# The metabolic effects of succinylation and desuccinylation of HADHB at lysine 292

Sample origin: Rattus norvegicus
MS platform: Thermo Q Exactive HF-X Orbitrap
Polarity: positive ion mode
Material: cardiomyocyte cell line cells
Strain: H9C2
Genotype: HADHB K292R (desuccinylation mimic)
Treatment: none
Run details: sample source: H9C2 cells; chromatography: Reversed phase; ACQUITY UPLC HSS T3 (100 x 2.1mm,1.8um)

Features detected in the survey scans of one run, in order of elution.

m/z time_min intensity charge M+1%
803.6208 6.90 1.8e6 - -
205.1427 6.90 1.4e6 - -
781.5504 6.91 3.4e6 - -
101.0714 6.91 1.5e6 - -
352.3320 6.91 1.2e6 - -
838.6196 6.91 1.1e6 - -
691.4795 6.92 1.7e6 - -
326.3418 6.92 1.3e6 - -
87.4011 6.92 1.2e6 - -
819.6048 6.92 1.2e6 - -
183.1422 6.92 9.8e5 - -
454.3386 6.93 7.2e6 - -
312.3260 6.93 4.8e6 1 30
832.5784 6.93 3.1e6 - -
845.6768 6.93 2.1e6 - -
653.5218 6.93 2.0e6 - -
79.3953 6.93 1.9e6 - -
734.6460 6.93 1.4e6 - -
89.8411 6.93 8.6e5 - -
549.3386 6.96 5.7e6 - -
336.3087 6.96 5.1e6 - -
130.0862 6.97 8.4e6 - -
89.0602 6.97 7.7e6 - -
177.1120 6.97 6.8e6 - -
664.6101 6.97 6.3e6 - -
121.0933 6.97 4.8e6 - -
88.0777 6.98 8.6e6 - -
283.1750 6.98 6.9e6 - -
94.8240 6.98 5.9e6 - -
99.3316 6.98 4.8e6 - -
94.8278 6.98 4.8e6 - -
110.3417 6.98 3.2e6 - -
110.3378 6.98 3.2e6 - -
88.3261 6.98 2.6e6 - -
110.0913 7.00 8.8e6 - -
229.2161 7.00 4.8e6 - -
620.5843 7.00 3.0e6 - -
99.3352 7.01 4.2e6 - -
284.2942 7.02 8.5e6 - -
359.2664 7.02 7.4e6 - -
426.3411 7.02 3.1e6 - -
417.2271 7.02 2.3e6 - -
184.0732 7.03 3.2e6 - -
464.3147 7.05 4.3e6 - -
149.0230 7.05 4.1e6 - -
753.5576 7.05 2.5e6 - -
326.3774 7.06 7.0e6 - -
834.5952 7.06 3.2e6 - -
726.5375 7.06 2.9e6 - -
757.5595 7.06 1.9e6 - -
526.5277 7.07 2.8e6 - -
803.6209 7.07 2.7e6 - -
690.5436 7.07 2.2e6 - -
84.5077 7.07 2.1e6 - -
81.3933 7.07 1.7e6 - -
691.4804 7.08 4.3e6 - -
488.3575 7.08 2.8e6 - -
778.5682 7.08 2.7e6 - -
773.5899 7.08 2.7e6 - -
776.5545 7.08 2.5e6 - -
689.5609 7.08 2.1e6 - -
100.8387 7.08 1.6e6 - -
373.2956 7.08 1.4e6 - -
718.5834 7.10 7.4e6 1 34
768.5900 7.10 4.1e6 1 55
716.5632 7.10 3.8e6 - -
691.4698 7.10 3.7e6 - -
846.6548 7.10 3.5e6 - -
721.5495 7.10 2.8e6 - -
731.5457 7.10 2.6e6 - -
351.3225 7.10 2.4e6 - -
84.5105 7.10 1.5e6 - -
484.4286 7.10 1.2e6 - -
84.2866 7.10 9.9e5 - -
802.6208 7.11 6.5e6 - -
844.6750 7.11 5.2e6 1 48
792.5861 7.11 4.1e6 1 54
836.6158 7.11 3.6e6 - -
721.5600 7.11 3.5e6 - -
717.5822 7.11 3.3e6 - -
767.5736 7.11 2.5e6 - -
731.5351 7.11 2.1e6 - -
754.5356 7.11 1.6e6 - -
648.6176 7.11 1.5e6 - -
604.5864 7.11 1.3e6 - -
806.5710 7.12 3.7e6 - -
807.5729 7.12 3.2e6 - -
744.5893 7.12 2.5e6 - -
102.0917 7.12 2.1e6 - -
84.6193 7.12 9.2e5 - -
796.5875 7.13 1.4e6 - -
718.5316 7.15 6.3e6 - -
127.1233 7.15 2.5e6 - -
780.5534 7.15 2.4e6 - -
835.6037 7.15 2.4e6 - -
438.3424 7.15 1.2e6 - -
79.9902 7.15 7.4e5 - -
366.3196 7.16 7.7e6 1 23
342.3369 7.16 4.0e6 - -
349.2950 7.16 2.8e6 - -
417.3774 7.16 1.2e6 - -
948.7173 7.17 5.9e6 1 56
607.3812 7.17 3.5e6 1 33
763.5479 7.17 2.5e6 1 61
651.4102 7.17 2.1e6 - -
437.3461 7.18 7.8e6 - -
563.3524 7.18 6.6e6 1 36
722.5073 7.18 6.2e6 1 55
481.3757 7.18 3.7e6 - -
482.4047 7.18 3.4e6 - -
526.4313 7.18 3.2e6 - -
438.3795 7.18 2.2e6 - -
322.2956 7.18 1.9e6 - -
683.4303 7.18 1.7e6 - -
570.4595 7.18 1.5e6 - -
340.3204 7.18 1.5e6 - -
124.5967 7.18 1.4e6 - -
699.4037 7.18 1.2e6 - -
779.5253 7.18 1.1e6 - -
370.3686 7.18 9.9e5 - -
113.5951 7.18 9.2e5 - -
291.2348 7.18 8.7e5 - -
475.3052 7.20 8.7e6 1 19
904.6989 7.20 8.2e6 1 59
393.3204 7.20 7.4e6 1 30
431.2777 7.20 2.9e6 - -
371.2773 7.20 1.4e6 - -
113.5907 7.20 1.4e6 - -
595.3819 7.21 6.3e6 1 25
441.3238 7.21 5.0e6 1 30
86.0970 7.21 4.5e6 - -
485.3456 7.21 4.1e6 - -
611.3534 7.21 3.4e6 1 40
639.4073 7.21 3.1e6 - -
397.2957 7.21 2.8e6 - -
419.2767 7.21 2.5e6 - -
655.3819 7.21 2.4e6 - -
529.3734 7.21 2.3e6 - -
780.5426 7.21 1.5e6 1 60
370.2958 7.21 1.4e6 - -
271.1542 7.21 1.1e6 - -
121.0649 7.21 1.1e6 - -
88.1127 7.21 8.4e5 - -
769.5979 7.21 8.2e5 - -
125.5907 7.21 7.0e5 - -
551.3540 7.22 8.2e6 1 36
463.3023 7.22 8.2e6 1 31
567.3278 7.22 5.0e6 1 34
523.3013 7.22 4.8e6 1 32
479.2792 7.22 3.1e6 - -
530.4085 7.22 1.9e6 - -
862.6684 7.22 1.8e6 - -
574.4298 7.22 1.4e6 - -
435.2511 7.22 9.9e5 - -
314.3054 7.22 5.9e5 - -
199.0015 7.22 5.9e5 - -
485.2887 7.23 2.8e6 1 43
588.3868 7.23 2.1e6 1 34
909.6412 7.23 1.8e6 - -
925.6188 7.23 1.0e6 - -
881.5919 7.25 1.6e6 1 60
356.3162 7.25 5.9e5 - -
425.3366 7.25 5.4e5 - -
442.3624 7.26 3.7e6 1 17
865.6267 7.26 3.1e6 1 52
863.6738 7.26 7.5e5 - -
419.2584 7.27 1.4e6 - -
396.2724 7.27 9.6e5 - -
283.1750 7.27 6.6e5 - -
304.2998 7.27 5.1e5 - -
563.3595 7.28 7.5e5 - -
358.3685 7.30 9.3e5 - -
748.5859 7.30 5.7e5 - -
832.5786 7.30 5.6e5 - -
774.6073 7.31 8.5e5 - -
769.5865 7.31 6.0e5 - -
90.7360 7.31 5.4e5 - -
780.5522 7.32 1.0e6 - -
486.3809 7.32 6.5e5 - -
748.5203 7.32 5.5e5 - -
394.3173 7.32 5.0e5 - -
821.5988 7.33 4.6e6 1 51
83.0610 7.33 3.2e6 - -
776.5675 7.33 2.9e6 - -
837.5624 7.33 2.0e6 1 46
820.5998 7.33 1.3e6 - -
516.3913 7.33 9.0e5 - -
104.1155 7.33 8.7e5 - -
472.3660 7.33 7.9e5 - -
113.0712 7.33 7.2e5 - -
560.4141 7.33 6.6e5 - -
781.5375 7.33 5.7e5 - -
709.4482 7.35 1.3e6 1 43
737.4980 7.35 9.1e5 - -
649.4514 7.36 3.0e6 1 26
665.4202 7.36 2.3e6 1 39
693.4750 7.36 1.5e6 1 45
605.4249 7.37 6.4e6 1 37
621.3985 7.37 3.9e6 1 33
628.5018 7.37 7.4e5 - -
104.0986 7.37 7.1e5 - -
577.3739 7.39 7.1e6 1 33
584.4755 7.39 2.0e6 1 29
570.4597 7.39 8.1e5 - -
139.1068 7.39 5.7e5 - -
540.4493 7.40 3.2e6 1 30
526.4302 7.40 1.3e6 - -
128.1006 7.40 6.9e5 - -
117.0995 7.40 5.0e5 - -
451.3644 7.41 6.4e6 1 25
401.2645 7.41 5.2e6 1 17
496.4195 7.41 4.8e6 1 29
336.3113 7.41 4.2e6 1 19
482.4030 7.41 2.5e6 1 20
495.3875 7.41 2.2e6 - -
341.2648 7.41 1.7e6 - -
357.2387 7.41 1.1e6 1 27
539.4182 7.41 7.9e5 - -
117.0942 7.41 7.3e5 - -
106.0882 7.41 5.1e5 - -
445.2905 7.42 8.1e6 1 24
452.3963 7.42 5.9e6 1 26
319.2854 7.42 3.6e6 1 18
408.3684 7.42 3.5e6 1 39
438.3774 7.42 2.6e6 1 20
85.0765 7.42 2.1e6 - -
338.3428 7.42 1.8e6 - -
394.3524 7.42 1.5e6 1 24
150.1028 7.42 1.2e6 - -
110.0715 7.42 6.4e5 - -
369.3555 7.42 6.1e5 - -
165.1135 7.42 5.7e5 - -
364.3413 7.42 5.4e5 - -
777.5669 7.43 4.9e6 1 46
459.3246 7.45 1.2e6 - -
431.3926 7.45 7.1e5 1 37
563.3596 7.45 5.1e5 - -
793.5407 7.46 2.1e6 1 45
503.3528 7.46 6.7e5 - -
766.5783 7.46 5.3e5 - -
519.3327 7.46 5.1e5 1 34
707.5458 7.47 8.8e5 1 26
475.3070 7.47 6.5e5 - -
524.3692 7.48 6.7e5 - -
124.0869 7.50 7.1e6 - -
795.5501 7.52 6.2e5 - -
749.5211 7.54 3.0e6 1 50
83.0610 7.54 2.4e6 - -
790.5897 7.54 2.0e6 1 46
834.6073 7.54 1.1e6 1 47
795.5386 7.54 9.1e5 - -
811.5167 7.54 6.6e5 - -
746.5673 7.55 5.3e6 1 40
723.4675 7.55 1.5e6 1 36
767.4937 7.55 9.2e5 - -
702.5322 7.56 7.5e6 - -
679.4394 7.56 2.5e6 1 37
707.4814 7.56 1.4e6 - -
708.4938 7.56 6.3e5 - -
756.6197 7.56 5.2e5 1 55
619.4405 7.57 8.4e6 1 35
635.4160 7.57 4.2e6 1 37
663.4622 7.57 4.0e6 1 42
642.5172 7.57 9.8e5 1 44
591.3855 7.59 6.5e6 1 36
598.4896 7.59 1.8e6 1 32
584.4762 7.59 8.6e5 1 38
547.3591 7.60 5.9e6 1 29
554.4652 7.60 1.9e6 1 45
540.4489 7.60 1.3e6 - -
509.4036 7.60 7.3e5 - -
503.3346 7.65 2.2e6 1 24
510.4351 7.65 1.2e6 1 34
605.4256 7.65 9.6e5 1 34
465.3786 7.65 8.9e5 1 30
517.3689 7.66 4.0e6 1 30
561.3981 7.66 2.3e6 1 39
496.4191 7.66 1.7e6 1 28
577.3745 7.66 9.9e5 - -
473.3440 7.67 6.0e6 1 27
429.3176 7.67 5.7e6 1 25
438.3776 7.67 3.5e6 1 30
443.3357 7.67 3.0e6 1 24
385.2935 7.67 3.0e6 1 21
408.3681 7.67 1.7e6 1 22
451.3641 7.67 7.1e5 1 21
466.4112 7.67 6.4e5 1 26
421.3505 7.67 6.3e5 1 22
445.4074 7.69 2.4e6 - -
452.3961 7.69 2.1e6 1 29
407.3379 7.69 2.0e6 1 25
425.3676 7.69 2.0e6 1 16
445.2889 7.69 1.5e6 - -
381.3416 7.69 1.0e6 1 12
459.3066 7.69 5.8e5 1 24
490.3244 7.69 5.2e5 - -
355.2824 7.70 7.3e5 - -
333.2996 7.70 6.1e5 1 21
747.5753 7.71 5.4e5 - -
962.7360 7.72 1.4e6 1 47
104.0997 7.74 7.4e5 - -
446.4131 7.74 6.5e5 - -
786.6046 7.75 3.2e6 - -
731.6106 7.75 5.6e5 - -
848.6293 7.76 8.9e5 1 53
967.6927 7.76 5.1e5 - -
809.5699 7.78 7.3e5 - -
918.7061 7.79 2.1e6 1 55
804.6019 7.79 1.8e6 1 49
923.6585 7.79 8.9e5 1 57
825.5299 7.79 5.7e5 1 46
939.6372 7.79 5.2e5 1 68
761.5827 7.80 4.3e6 - -
765.5343 7.80 1.2e6 - -
781.4975 7.80 8.7e5 - -
716.5510 7.81 7.3e6 - -
721.5064 7.81 2.5e6 1 42
737.4763 7.81 1.5e6 1 43
718.5662 7.81 1.0e6 - -
700.5585 7.81 6.1e5 - -
693.4552 7.83 2.8e6 1 43
759.5676 7.83 1.2e6 - -
649.4254 7.84 4.5e6 1 36
656.5285 7.84 1.2e6 1 45
642.5166 7.84 7.9e5 1 41
612.5078 7.85 1.7e6 1 30
591.4320 7.85 1.3e6 - -
605.4012 7.86 5.0e6 1 35
598.4895 7.86 9.7e5 1 39
874.6780 7.88 3.0e6 - -
531.3858 7.90 5.4e6 1 29
575.4134 7.90 3.9e6 1 31
879.6417 7.90 3.3e6 1 51
619.4403 7.90 1.8e6 1 37
895.6097 7.90 9.7e5 1 50
547.3591 7.90 9.6e5 - -
568.4764 7.90 9.2e5 1 50
635.4126 7.90 6.0e5 1 33
561.3763 7.91 3.5e6 1 31
554.4638 7.91 8.4e5 1 33
499.3586 7.91 6.2e5 1 29
487.3603 7.93 2.3e6 1 23
401.2861 7.93 8.1e5 1 30
457.3481 7.95 6.9e5 1 25
496.4188 7.97 5.2e6 1 30
517.3488 7.97 1.6e6 1 29
524.4532 7.97 8.4e5 1 27
875.6931 7.97 6.4e5 - -
413.3251 7.99 5.4e5 1 29
851.5830 8.02 1.1e6 1 55
837.6172 8.02 5.7e5 1 24
902.7164 8.02 5.3e5 1 58
124.0869 8.03 8.7e6 1 7
907.6711 8.03 6.2e5 1 58
830.6606 8.07 3.5e6 1 48
83.0610 8.07 1.8e6 - -
823.5744 8.07 1.0e6 1 48
862.6401 8.07 9.0e5 - -
774.5970 8.08 4.1e6 1 44
786.6229 8.08 3.5e6 - -
835.6158 8.08 2.9e6 1 58
818.6242 8.08 2.1e6 1 48
839.5468 8.08 6.3e5 1 48
730.5710 8.09 6.1e6 1 42
779.5491 8.09 2.3e6 1 63
795.5271 8.09 1.1e6 1 48
735.5205 8.11 4.1e6 1 39
791.5913 8.11 2.3e6 - -
751.4943 8.11 1.6e6 1 42
686.5389 8.12 8.9e6 1 39
691.4990 8.12 7.9e6 1 34
707.4758 8.12 2.5e6 1 39
677.4850 8.12 6.0e5 - -
714.5689 8.13 5.1e5 1 55
663.4434 8.16 2.9e6 1 40
670.5450 8.16 7.4e5 1 38
124.0869 8.18 6.9e6 1 6
603.4470 8.22 7.5e6 1 34
598.4890 8.23 4.6e6 1 33
792.5856 8.23 1.9e6 1 30
619.4159 8.23 1.8e6 1 32
626.5187 8.23 5.1e5 1 35
559.4183 8.30 5.1e6 1 33
554.4653 8.31 4.1e6 1 33
787.6311 8.31 1.5e6 - -
575.3905 8.31 1.2e6 1 34
808.5732 8.31 1.0e6 1 42
124.0868 8.36 8.7e6 1 7
761.5939 8.40 1.9e6 - -
876.6656 8.40 1.0e6 1 53
708.5180 8.40 6.2e5 1 55
837.5886 8.41 1.0e6 1 53
833.6410 8.41 8.7e5 - -
730.5725 8.42 6.7e5 - -
788.6107 8.45 4.1e6 1 41
793.5665 8.45 2.4e6 1 45
686.5387 8.45 1.4e6 1 43
809.5279 8.45 1.0e6 - -
765.5115 8.46 2.1e6 1 36
976.7563 8.46 6.9e5 1 61
